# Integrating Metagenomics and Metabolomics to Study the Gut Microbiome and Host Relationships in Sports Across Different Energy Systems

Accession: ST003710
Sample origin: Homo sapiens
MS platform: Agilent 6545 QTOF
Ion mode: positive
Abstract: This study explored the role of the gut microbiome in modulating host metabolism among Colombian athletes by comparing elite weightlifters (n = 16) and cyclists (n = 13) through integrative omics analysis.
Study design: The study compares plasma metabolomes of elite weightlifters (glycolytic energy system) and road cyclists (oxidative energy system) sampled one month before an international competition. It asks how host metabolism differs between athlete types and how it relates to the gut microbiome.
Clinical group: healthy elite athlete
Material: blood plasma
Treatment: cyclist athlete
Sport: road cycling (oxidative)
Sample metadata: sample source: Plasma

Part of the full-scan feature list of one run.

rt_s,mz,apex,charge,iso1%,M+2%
886,335.295,1.5e3,-,-,-
886,556.442,1.3e3,-,-,-
887,503.409,2.5e3,-,-,-
887,778.573,1.9e3,-,-,-
887,824.608,1.5e3,-,-,-
887,577.518,1.4e3,-,-,-
887,794.516,1.4e3,-,-,-
887,740.559,1.3e3,-,-,-
887,726.564,1.3e3,-,-,-
888,97.101,1.7e3,-,-,-
888,815.577,1.6e3,-,-,-
888,93.956,1.5e3,-,-,-
888,379.302,1.5e3,-,-,-
888,568.480,1.4e3,-,-,-
889,239.238,6.2e3,-,-,-
889,441.298,3.9e3,-,-,-
889,257.248,3.5e3,-,-,-
889,80.940,2.6e3,-,-,-
889,725.533,2.3e3,-,-,-
889,728.561,2.1e3,-,-,-
889,501.394,1.3e3,-,-,-
890,395.222,5.5e3,-,-,-
890,773.650,2.3e3,-,-,-
890,848.640,2.0e3,1,65,-
890,923.063,1.9e3,-,-,-
890,699.532,1.8e3,-,-,-
890,719.537,1.6e3,-,-,-
890,230.248,1.5e3,-,-,-
890,764.518,1.4e3,-,-,-
890,122.054,1.3e3,-,-,-
890,478.350,1.3e3,-,-,-
890,82.938,1.3e3,-,-,-
890,770.511,1.3e3,-,-,-
891,858.495,2.0e3,1,59,-
891,499.377,1.9e3,-,-,-
891,922.460,1.8e3,-,-,-
891,515.372,1.8e3,-,-,-
891,349.295,1.7e3,-,-,-
891,789.667,1.5e3,-,-,-
891,512.416,1.4e3,-,-,-
891,578.483,1.3e3,-,-,-
892,444.347,3.9e3,-,-,-
892,414.431,3.7e3,-,-,-
892,820.583,3.6e3,-,-,-
892,509.382,3.1e3,-,-,-
892,628.376,2.3e3,-,-,-
892,118.967,2.2e3,-,-,-
892,888.520,1.9e3,-,-,-
892,923.489,1.5e3,-,-,-
893,250.086,7.0e3,-,-,-
893,536.468,6.7e3,-,-,-
893,429.373,4.5e3,-,-,-
893,232.076,3.3e3,-,-,-
893,141.114,1.9e3,-,-,-
893,493.390,1.8e3,-,-,-
893,933.509,1.7e3,-,-,-
893,591.461,1.7e3,-,-,-
893,105.033,1.5e3,-,-,-
893,751.568,1.3e3,-,-,-
894,368.462,6.1e3,-,-,-
894,119.086,4.2e3,-,-,-
894,574.386,3.6e3,1,41,-
894,135.117,2.7e3,-,-,-
894,105.070,2.7e3,-,-,-
894,59.931,2.3e3,-,-,-
894,628.465,2.0e3,-,-,-
894,137.132,2.0e3,-,-,-
894,114.092,2.0e3,-,-,-
894,898.465,1.6e3,-,-,-
894,753.562,1.6e3,-,-,-
894,948.470,1.5e3,-,-,-
894,470.422,1.5e3,-,-,-
894,520.436,1.4e3,-,-,-
895,804.603,7.5e3,-,-,-
895,822.599,3.1e3,-,-,-
895,889.528,2.0e3,-,-,-
895,864.488,1.8e3,-,-,-
895,849.555,1.7e3,-,-,-
895,897.455,1.7e3,-,-,-
895,885.501,1.7e3,-,-,-
895,381.206,1.6e3,-,-,-
895,393.322,1.4e3,-,-,-
895,102.092,1.3e3,-,-,-
896,473.363,2.7e3,-,-,-
896,774.630,2.3e3,-,-,-
896,467.373,2.1e3,-,-,-
896,720.585,1.8e3,-,-,-
896,774.659,1.5e3,-,-,-
896,468.388,1.3e3,-,-,-
897,270.280,3.3e3,-,-,-
897,764.596,2.4e3,-,-,-
897,748.612,1.8e3,-,-,-
898,672.527,7.1e3,-,-,-
898,305.248,4.8e3,-,-,-
898,596.510,3.9e3,-,-,-
898,407.334,2.8e3,-,-,-
898,747.574,2.1e3,-,-,-
898,719.576,2.0e3,-,-,-
898,431.391,1.3e3,-,-,-
898,212.239,1.3e3,-,-,-
